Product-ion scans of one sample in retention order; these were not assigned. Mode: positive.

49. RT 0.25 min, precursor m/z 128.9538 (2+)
128.9538,100  62.9826,22
87.2989,3  79.8759,3
79.8699,3  79.9052,3
131.7333,3  107.8699,3
96.2168,3  73.3506,2
76.5018,2  83.4604,2
87.3466,2  79.9186,2
57.2622,2  54.1223,2
130.5282,2  79.9117,2

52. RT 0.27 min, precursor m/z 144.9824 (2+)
121.9665,100  62.9299,46
128.1075,28  144.9824,21
86.0972,19  107.8684,4
79.8887,4  83.4769,4
86.3541,4  79.6942,3
87.3192,3  79.9332,3
79.8350,3  79.9100,3
110.9513,3  95.6047,3
72.0817,3  76.2900,3

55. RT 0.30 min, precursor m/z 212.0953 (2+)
212.0953,100  195.1129,35
70.0660,7  58.0661,6
98.0609,5  72.0816,4
125.0711,4  123.0112,3
90.0922,3  167.1176,1
107.8663,1  59.0499,1
87.4218,1  80.0872,1
87.4159,1  88.0765,1
73.4955,1  76.6554,1

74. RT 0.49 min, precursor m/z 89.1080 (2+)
72.0816,100  72.0453,4
107.8792,1  79.4667,1

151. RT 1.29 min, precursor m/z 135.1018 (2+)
73.0655,100  107.8634,65
85.9796,57  75.3517,51
86.3498,49  96.2116,48
78.6679,47  78.6374,46
70.6850,43  75.3228,41
86.0581,41  78.7314,41
78.6321,40  72.2457,40
78.7360,40  69.3279,38
89.9865,38  121.7684,37

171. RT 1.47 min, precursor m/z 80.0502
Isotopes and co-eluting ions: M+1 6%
80.0502,100  53.0395,2

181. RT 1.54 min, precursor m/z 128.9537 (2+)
128.9537,100  62.9826,18
74.9161,2  107.8691,2
78.0907,2  81.7357,2
77.9366,2  81.7039,2
74.8050,2  78.2624,2
85.4412,2  85.3209,2
96.2197,2  78.0677,2
85.3472,2  78.2199,2
89.3321,2  74.9112,2

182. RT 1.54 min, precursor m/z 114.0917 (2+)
114.0917,100  79.0549,6
69.0705,5  96.0812,4
107.8713,1  78.5753,1
78.5639,1  72.1559,1
86.0613,1  85.9394,1
94.3257,1  72.3131,1
97.0649,1  78.7049,1
58.9321,1  75.2935,1
78.5819,1  89.9451,1

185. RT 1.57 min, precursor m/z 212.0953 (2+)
212.0953,100  58.0660,5
72.0815,4  195.1136,3
90.0921,3  123.0113,2
70.0657,2  88.0765,1
59.0500,1  78.1528,1
81.6491,1  89.4206,1
81.6649,1  86.3559,1
89.4386,1  93.7493,1
78.1378,1  121.7794,1

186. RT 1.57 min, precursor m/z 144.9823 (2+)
121.9665,100  62.9299,43
144.9824,12  153.4423,4
78.6200,3  131.5521,3
107.8679,3  86.3577,3
78.5712,3  103.9565,3
128.1077,3  77.9369,2
86.0795,2  58.9325,2
96.2208,2  94.2474,2
136.4550,2  59.3286,2

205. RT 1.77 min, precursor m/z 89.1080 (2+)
72.0816,100  72.0454,3
78.5187,1

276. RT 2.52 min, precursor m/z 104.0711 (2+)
86.0607,100  78.5570,47
78.6007,44  58.0662,44
78.5775,40  94.2191,38
72.1641,37  78.5616,35
85.8624,34  75.2514,33
85.8786,33  82.0707,32
82.0902,32  75.2876,32
72.1839,31  94.2867,31
89.9254,30  87.0452,30

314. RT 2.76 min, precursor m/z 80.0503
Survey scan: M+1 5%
80.0502,100  53.0395,2

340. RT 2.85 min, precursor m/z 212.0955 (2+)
212.0951,100  72.0815,6
195.1127,4  58.0661,4
123.0114,4  209.3342,2
90.0920,1  88.0760,1
85.5215,1  78.2459,1
78.2410,1  89.5689,1
71.7694,1  78.1581,1
85.4966,1  81.4939,1
96.2165,1  89.5316,1

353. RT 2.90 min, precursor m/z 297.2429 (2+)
279.2317,100  297.2426,28
81.0707,28  95.0861,25
67.0550,23  261.2204,21
147.1166,14  55.0551,14
109.1019,13  99.0807,13
69.0706,11  121.1014,11
123.1172,10  71.0862,10
79.0550,10  243.2097,10
93.0704,9  135.1171,8

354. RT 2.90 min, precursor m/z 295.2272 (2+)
277.2161,100  295.2269,47
81.0707,22  67.0551,21
179.1426,16  79.0550,15
55.0552,13  151.1124,12
93.0704,12  259.2050,11
95.0860,11  91.0548,11
121.1014,10  99.0809,10
135.1170,9  161.1325,9
71.0863,9  105.0704,7

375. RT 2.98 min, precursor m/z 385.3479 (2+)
385.3469,100  109.0652,40
97.0654,37  81.0706,10
79.0551,9  123.0808,5
95.0860,5  67.0551,4
91.0549,4  367.3359,4
93.0706,4  69.0707,4
105.0705,3  83.0499,3
55.0552,3  149.0972,2
79.3123,1  109.1017,1

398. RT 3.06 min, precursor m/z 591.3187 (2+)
591.3173,100  301.1547,89
180.1020,40  466.2339,37
303.1701,22  299.1389,14
120.0811,8  227.1176,6
197.1069,6  213.1384,6
121.0887,5  199.1232,5
241.1338,4  124.0761,4
211.1225,4  185.1073,3
138.0911,3  96.0812,3

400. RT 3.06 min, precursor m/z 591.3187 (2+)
591.3174,100  301.1548,90
466.2339,41  180.1020,38
303.1702,23  299.1393,13
120.0810,8  227.1181,6
197.1071,6  121.0890,6
213.1384,5  124.0758,4
199.1230,4  211.1228,4
241.1338,4  138.0911,3
185.1070,3  55.0551,2

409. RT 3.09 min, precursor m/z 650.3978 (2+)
650.3958,100  641.8826,81
89.0603,56  133.0861,33
87.0447,14  633.3685,12
177.1123,9  111.0444,4
73.0292,4  95.0498,4
155.0701,3  131.0703,3
239.1483,3  137.0599,3
283.1753,3  113.0598,2
99.0447,2  81.0341,2

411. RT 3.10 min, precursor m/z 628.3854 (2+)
628.3827,100  619.8697,98
89.0603,68  133.0861,40
87.0447,15  611.3558,15
177.1122,11  111.0445,6
73.0293,6  95.0498,5
155.0703,4  131.0706,3
239.1485,3  195.1228,3
113.0602,3  99.0445,3
137.0595,3  283.1758,3

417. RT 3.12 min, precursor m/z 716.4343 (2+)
716.4354,100  707.9222,53
89.0603,53  133.0861,34
87.0447,12  177.1123,9
699.4091,5  73.0292,4
111.0444,4  155.0703,3
95.0498,3  131.0706,3
239.1497,2  283.1751,2
137.0600,2  99.0447,2
113.0601,2  69.0343,2

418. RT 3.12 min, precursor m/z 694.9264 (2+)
694.9241,100  686.4101,60
89.0604,53  133.0861,32
87.0447,14  177.1122,9
677.8984,7  73.0291,4
111.0445,4  90.0636,4
95.0496,3  134.0898,3
131.0710,3  155.0708,3
137.0597,3  283.1757,2
239.1496,2  99.0445,2

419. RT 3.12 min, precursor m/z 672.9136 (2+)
672.9106,100  664.3976,66
89.0603,56  133.0861,33
87.0447,14  177.1122,9
655.8820,9  73.0292,5
111.0445,4  134.0892,4
90.0636,4  95.0499,4
131.0704,3  137.0601,3
155.0702,2  239.1502,2
99.0447,2  113.0600,2

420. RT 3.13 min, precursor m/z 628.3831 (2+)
628.3825,100  619.8696,96
89.0603,61  133.0861,36
611.3571,17  87.0447,14
177.1123,10  111.0444,6
73.0292,5  95.0497,5
155.0704,4  131.0704,3
239.1488,3  137.0597,3
81.0342,3  195.1230,3
99.0446,3  283.1755,2

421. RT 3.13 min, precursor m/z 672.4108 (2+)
672.4087,100  663.8954,71
89.0603,62  133.0860,37
87.0447,14  177.1120,10
655.3825,9  111.0445,4
73.0291,4  95.0497,4
155.0704,3  131.0706,3
283.1764,3  113.0601,3
137.0595,2  99.0445,2
195.1226,2  239.1481,2

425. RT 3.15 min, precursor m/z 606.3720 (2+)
597.8564,100  606.3694,87
89.0603,64  133.0860,40
589.3428,22  87.0447,16
177.1122,11  111.0445,7
73.0292,6  95.0498,5
155.0704,4  195.1222,4
113.0601,3  99.0446,3
199.0974,3  137.0597,3
598.3591,3  239.1491,3

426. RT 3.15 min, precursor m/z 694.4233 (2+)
694.4216,100  89.0603,60
685.9088,55  133.0860,37
87.0447,15  177.1121,10
677.3953,7  73.0291,5
95.0497,5  111.0444,5
155.0707,3  131.0702,3
239.1493,3  283.1747,3
688.7408,2  137.0595,2
81.0341,2  99.0443,2

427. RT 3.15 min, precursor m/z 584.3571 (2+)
575.8431,100  584.3564,70
89.0603,49  133.0860,28
567.3289,23  87.0446,10
177.1122,8  111.0445,4
73.0291,3  95.0494,3
195.1229,3  155.0705,3
239.1489,2  131.0704,2
81.0343,2  199.0966,2
283.1736,2  175.0961,2

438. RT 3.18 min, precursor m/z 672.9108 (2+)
672.9104,100  664.3974,67
89.0604,52  133.0861,30
87.0447,12  655.8844,8
177.1124,8  73.0291,5
90.0636,4  111.0447,3
134.0894,3  95.0496,3
99.0447,2  155.0705,2
137.0596,2  131.0705,2
81.0342,2  113.0601,2

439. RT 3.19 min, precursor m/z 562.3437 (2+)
553.8303,100  562.3437,59
89.0603,45  545.3172,31
133.0860,27  87.0447,10
177.1124,8  111.0447,5
73.0293,4  95.0497,3
195.1233,3  155.0705,3
199.0974,2  131.0704,2
99.0447,2  81.0341,2
83.0500,2  287.1487,2

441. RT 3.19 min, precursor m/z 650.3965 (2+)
650.3958,100  641.8827,75
89.0604,58  133.0861,37
633.3682,13  87.0447,13
177.1122,10  111.0445,5
73.0292,4  95.0497,4
155.0702,3  99.0447,3
283.1754,3  239.1490,3
137.0597,2  195.1232,2
131.0703,2  113.0600,2

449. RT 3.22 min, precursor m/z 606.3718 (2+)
597.8563,100  606.3696,96
89.0603,62  133.0860,39
589.3430,17  87.0446,14
177.1122,11  111.0443,6
95.0498,5  73.0291,4
155.0702,4  239.1492,3
195.1228,3  99.0445,3
131.0708,3  137.0594,3
199.0971,3  81.0342,3

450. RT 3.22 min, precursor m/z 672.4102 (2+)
672.4087,100  663.8954,67
89.0604,62  133.0861,38
87.0447,15  177.1120,9
655.3832,9  73.0292,5
111.0445,5  95.0497,4
155.0706,3  239.1484,3
137.0601,3  131.0704,3
113.0602,3  81.0342,3
195.1232,2  99.0446,2

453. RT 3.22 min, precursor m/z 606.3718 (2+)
597.8564,100  606.3693,95
89.0603,62  133.0861,41
589.3427,21  87.0447,15
177.1123,10  111.0446,6
73.0292,5  95.0497,5
155.0703,4  239.1492,3
195.1228,3  113.0597,3
99.0445,3  283.1763,3
137.0595,2  131.0700,2

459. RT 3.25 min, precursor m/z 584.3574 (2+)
575.8431,100  584.3563,72
89.0603,48  133.0861,30
567.3294,23  87.0447,11
177.1123,8  73.0291,4
239.1492,4  95.0499,4
155.0705,4  111.0446,3
195.1225,3  131.0702,3
81.0344,2  99.0445,2
113.0603,2  199.0969,2

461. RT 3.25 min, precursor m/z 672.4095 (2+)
672.4086,100  663.8957,69
89.0604,58  133.0861,37
87.0447,15  177.1123,9
655.3812,8  111.0445,4
73.0292,4  95.0498,4
155.0708,3  113.0600,3
131.0704,3  137.0596,3
239.1490,2  81.0342,2
99.0447,2  283.1751,2

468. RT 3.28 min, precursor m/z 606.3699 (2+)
597.8568,100  606.3694,90
89.0604,60  133.0861,38
589.3439,19  87.0447,14
177.1123,10  111.0444,6
73.0291,5  95.0498,5
155.0704,5  195.1234,3
239.1481,3  99.0443,3
137.0600,3  113.0600,3
283.1744,2  131.0705,2

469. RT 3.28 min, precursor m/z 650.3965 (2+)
650.3959,100  641.8828,79
89.0604,54  133.0861,34
87.0447,13  633.3694,11
177.1124,9  73.0292,4
111.0445,4  155.0704,4
95.0496,3  113.0600,3
195.1232,3  283.1765,2
99.0447,2  239.1490,2
81.0342,2  131.0705,2

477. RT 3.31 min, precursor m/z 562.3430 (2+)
553.8304,100  89.0603,45
545.3171,40  562.3427,35
133.0861,25  87.0448,10
177.1123,6  111.0443,6
95.0498,4  73.0293,4
195.1230,3  155.0706,3
99.0446,3  81.0342,3
113.0602,3  69.0343,3
239.1490,2  137.0598,2

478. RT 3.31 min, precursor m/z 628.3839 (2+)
628.3831,100  619.8698,94
89.0604,60  133.0861,36
611.3561,17  87.0447,14
177.1122,9  111.0445,5
73.0292,5  155.0702,4
95.0498,4  239.1490,3
131.0701,3  195.1225,3
137.0603,2  113.0603,2
99.0444,2  283.1750,2

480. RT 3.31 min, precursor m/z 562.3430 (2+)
553.8304,100  89.0604,49
545.3171,42  562.3421,41
133.0861,27  87.0446,12
177.1123,6  111.0442,5
73.0291,5  95.0496,4
99.0443,3  300.3159,3
81.0341,3  155.0701,2
239.1490,2  113.0601,2
195.1228,2  137.0598,2

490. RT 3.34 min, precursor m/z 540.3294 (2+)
531.8174,100  89.0603,50
540.3304,46  523.3030,39
133.0862,31  87.0446,11
177.1126,7  111.0442,6
73.0292,5  195.1214,4
209.1768,3  95.0497,3
99.0446,3  283.1743,3
155.0703,3  239.1490,2
523.3865,2  81.0340,2

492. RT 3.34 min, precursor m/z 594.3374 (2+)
594.3366,100  344.1716,33
345.1761,30  469.2530,15
211.1227,13  212.1271,10
343.1652,8  136.0757,7
470.2603,6  225.1375,6
270.1327,6  269.1282,5
226.1423,5  180.1018,4
468.2483,3  224.1294,3
197.1065,2  210.1136,2

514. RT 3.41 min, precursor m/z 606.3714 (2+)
597.8568,100  606.3701,93
89.0603,58  133.0861,36
589.3419,19  87.0447,14
177.1120,10  111.0444,7
73.0293,5  195.1239,4
95.0496,4  155.0703,4
131.0707,4  99.0446,4
137.0596,3  113.0601,3
81.0342,3  239.1491,2

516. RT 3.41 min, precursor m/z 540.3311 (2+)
531.8172,100  540.3308,43
89.0603,42  523.3034,39
133.0860,23  87.0449,7
111.0446,6  177.1120,5
73.0291,4  95.0497,4
195.1229,2  155.0703,2
239.1490,2  151.0965,2
209.4077,2  243.1230,2
78.9104,2  137.0601,2

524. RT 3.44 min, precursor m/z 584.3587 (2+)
575.8433,100  584.3566,80
89.0604,49  133.0861,31
567.3303,24  87.0447,11
177.1121,9  111.0444,5
73.0292,4  95.0498,4
99.0442,3  131.0704,3
137.0595,3  155.0701,3
113.0599,2  287.1479,2
209.3202,2  239.1489,2

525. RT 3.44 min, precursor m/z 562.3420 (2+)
553.8305,100  89.0603,48
545.3163,46  562.3424,37
133.0860,28  87.0447,10
177.1122,5  111.0445,5
73.0292,4  95.0495,4
155.0702,3  209.1895,3
239.1488,3  195.1227,3
81.0342,2  137.0593,2
69.0343,2  99.0445,2

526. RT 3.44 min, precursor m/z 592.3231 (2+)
592.3212,100  344.1684,56
343.1653,42  136.0758,16
211.1224,13  467.2373,10
212.1265,7  225.1368,7
224.1296,5  210.1149,5
137.0792,4  468.2448,4
239.1543,3  226.1420,3
196.0989,3  240.1576,3
300.1781,2  466.2354,2

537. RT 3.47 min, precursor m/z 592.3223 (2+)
592.3213,100  344.1685,55
343.1653,41  136.0758,18
211.1224,15  467.2379,9
212.1265,9  225.1374,7
210.1146,6  224.1302,5
137.0794,5  468.2450,4
239.1537,4  226.1421,3
196.0990,3  240.1574,3
164.0706,3  197.1037,2

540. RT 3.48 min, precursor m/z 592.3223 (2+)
592.3212,100  344.1685,56
343.1653,42  136.0758,17
211.1225,13  467.2375,10
212.1266,7  225.1373,7
137.0793,6  210.1147,5
224.1297,5  468.2457,4
226.1420,4  239.1546,3
196.0989,3  240.1582,3
466.2323,2  164.0713,2

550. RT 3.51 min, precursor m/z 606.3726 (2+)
597.8568,100  606.3715,91
89.0603,50  133.0862,30
589.3437,20  87.0448,13
177.1122,7  111.0443,4
155.0707,4  95.0500,3
300.3716,3  73.0291,3
209.1795,3  195.1227,2
598.3616,2  81.7230,2
99.0448,2  85.4828,2

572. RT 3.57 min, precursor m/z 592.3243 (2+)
592.3212,100  344.1686,50
343.1654,37  136.0759,15
211.1221,11  467.2372,10
212.1266,7  225.1372,6
210.1148,5  224.1300,5
137.0794,4  468.2456,4
226.1423,3  239.1546,3
196.0998,3  240.1575,3
164.0703,3  197.1035,2

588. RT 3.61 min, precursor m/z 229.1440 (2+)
116.0710,100  211.1332,78
133.1014,63  86.0971,60
193.1226,60  151.1120,53
70.0660,33  147.1168,18
155.0702,18  69.0707,17
105.0704,17  81.0708,16
91.0549,15  175.1119,11
67.0552,10  79.0551,9
84.0817,8  95.0498,7

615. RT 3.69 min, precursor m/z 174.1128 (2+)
86.0971,100  128.1072,57
132.1021,42  72.0816,11
90.0556,10  156.1020,8
118.0867,5  57.0708,5
69.0708,4  174.1123,3
85.0655,3  58.0661,1
89.8925,1  86.0609,1

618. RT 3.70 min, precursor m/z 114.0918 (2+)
114.0918,100  79.0550,8
69.0707,6  96.0813,5
97.0655,2  55.0552,1
68.0503,1  67.0550,1
70.0659,1  72.0816,1

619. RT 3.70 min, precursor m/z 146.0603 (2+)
118.0655,100  146.0601,59
91.0549,31  117.0577,8

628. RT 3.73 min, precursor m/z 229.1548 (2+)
116.0710,100  86.0971,60
211.1329,34  193.1226,32
229.1552,32  133.1013,29
70.0659,28  151.1118,26
147.1173,12  69.0708,10
91.0548,9  155.0705,8
105.0704,8  81.0709,7
67.0552,7  79.0549,7
175.1125,7  109.0652,5

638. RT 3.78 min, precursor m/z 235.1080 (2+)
86.0971,100  235.1079,77
217.0973,21  191.0815,13
147.0918,10  118.0654,10
145.0761,6  58.0660,5
91.0549,5  173.0714,4
189.1026,4  120.0813,3
116.0499,2  161.1078,2
146.0841,1

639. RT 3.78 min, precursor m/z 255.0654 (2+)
255.0652,100  91.0548,7
137.0235,5  181.0645,4
152.0621,3  199.0750,3
153.0699,2  128.0624,2
241.0280,2  65.0394,2
129.0703,1  157.0652,1
81.0343,1  119.0497,1
184.0518,1  171.0798,1
219.1382,1  209.1887,1

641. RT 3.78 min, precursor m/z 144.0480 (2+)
144.0479,100  113.0298,25
126.0916,14  126.0375,10
98.0608,5  112.0219,2
70.0659,2  99.0267,2
98.0972,2  83.0863,1
55.0551,1  114.0376,1
127.0754,1  85.2445,1
85.1946,1  98.1115,1
85.2382,1  77.9472,1

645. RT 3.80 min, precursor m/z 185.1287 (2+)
126.0915,100  185.1288,54
55.0550,21  83.0860,20
167.0533,12  125.1076,10
98.0607,8  149.0432,6
168.1019,6  143.1183,3
121.1015,3  86.0972,3
167.0699,3  139.0761,2
149.0961,2  111.0446,2
144.1025,2  77.9431,2

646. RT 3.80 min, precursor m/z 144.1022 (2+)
113.0297,100  126.0916,82
144.1020,65  126.0375,44
98.0606,24  98.0968,10
127.0757,8  112.0221,8
70.0659,8  69.0344,6
99.0271,3  114.0374,3
85.5674,3  55.0550,3
81.7846,2  58.0661,2
85.4860,2  89.5912,2

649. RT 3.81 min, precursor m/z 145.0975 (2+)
88.0763,100  70.0660,13
145.0975,6  127.0951,4
82.2124,4  121.9668,4
85.9854,4  107.8750,3
85.9917,3  75.2814,3
58.0298,3  114.0554,3
78.6769,3  82.1899,3
82.2073,3  153.1986,3
75.2864,2  131.3432,2

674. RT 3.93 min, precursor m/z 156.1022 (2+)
156.1021,100  86.0972,25
138.0916,22  69.0707,9
110.0967,8  126.0914,7
128.1075,7  97.0651,7
58.0660,7  110.0604,6
112.0759,6  95.0862,5
82.0656,4  55.0551,3
72.0816,2  96.0453,2
98.0610,2  67.0551,2

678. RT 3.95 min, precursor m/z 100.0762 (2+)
100.0762,100  56.0504,13
82.0659,4  72.0815,3
55.0550,3  70.0660,2
83.0863,2

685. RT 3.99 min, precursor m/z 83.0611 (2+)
83.0611,100  86.3599,4
79.0645,3  72.6149,3
72.5525,2  79.1084,2
79.0829,2  72.6800,2
55.9772,2  70.6949,2
72.6309,2  78.9893,2
52.2278,2  56.1072,2
95.0051,2

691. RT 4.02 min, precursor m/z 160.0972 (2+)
90.0556,100  71.0499,40
86.0600,4  86.1858,3
107.8739,3  78.8513,3
86.1148,3  72.0817,3
86.1092,3  58.9344,3
160.0977,3  82.2547,3
78.7955,3  104.1259,3
96.2228,3  97.9078,3
58.0659,3  173.1152,3

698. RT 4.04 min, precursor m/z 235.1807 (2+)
86.0971,100  235.1806,43
217.0972,15  191.0816,9
58.0660,7  147.0918,6
118.0654,6  145.0759,4
91.0548,3  173.0707,2
189.1031,2  116.0500,2
120.0813,2  161.1078,2
146.0844,1

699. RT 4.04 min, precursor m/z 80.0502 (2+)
80.0502,100  53.0394,2

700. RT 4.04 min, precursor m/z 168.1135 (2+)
95.0609,100  168.1135,95
89.0603,32  151.0966,29
112.0873,25  150.1027,24
109.0764,14  68.0503,6
108.0811,5  133.0858,4
83.0611,2  107.0708,2
122.0604,2  57.0343,2
150.0545,1  77.9473,1
77.8668,1  74.6134,1

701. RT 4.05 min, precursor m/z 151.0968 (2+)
89.0604,100  93.0705,10
133.1014,8  107.0499,7
151.0983,4  109.0650,4
107.0709,4  81.0705,4
79.0550,3  85.0080,3
96.2283,3  77.7807,3
67.0550,3  91.0550,3
105.0701,3  81.3908,3
123.0809,2  81.2738,2

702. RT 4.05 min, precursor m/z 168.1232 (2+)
95.0609,100  89.0603,35
151.0966,30  112.0873,26
150.1028,25  109.0765,13
68.0503,6  108.0814,5
133.0864,4  150.0906,4
83.0611,3  57.0345,2
150.0563,1  122.0602,1
107.0708,1  85.8885,1
85.8046,1  78.5297,1

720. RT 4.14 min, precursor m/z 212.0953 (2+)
212.0949,100  58.0661,5
72.0815,4  90.0919,3
123.0114,3  195.1223,2
194.0808,2  152.1147,2
166.0861,2  89.0604,1
88.0764,1  133.0861,1
134.1045,1  79.0546,1
194.1242,1  70.0662,1
59.0499,1  168.0689,1

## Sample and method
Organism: Homo sapiens
Mass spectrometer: Thermo Q Exactive HF hybrid Orbitrap
Material: feces
Clinical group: peanut allergic
Run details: chromatography: HILIC; SeQuant ZIC-pHILIC (150 x 2.1 mm,5um); allergic infant: Allergic 8 yrs
Study: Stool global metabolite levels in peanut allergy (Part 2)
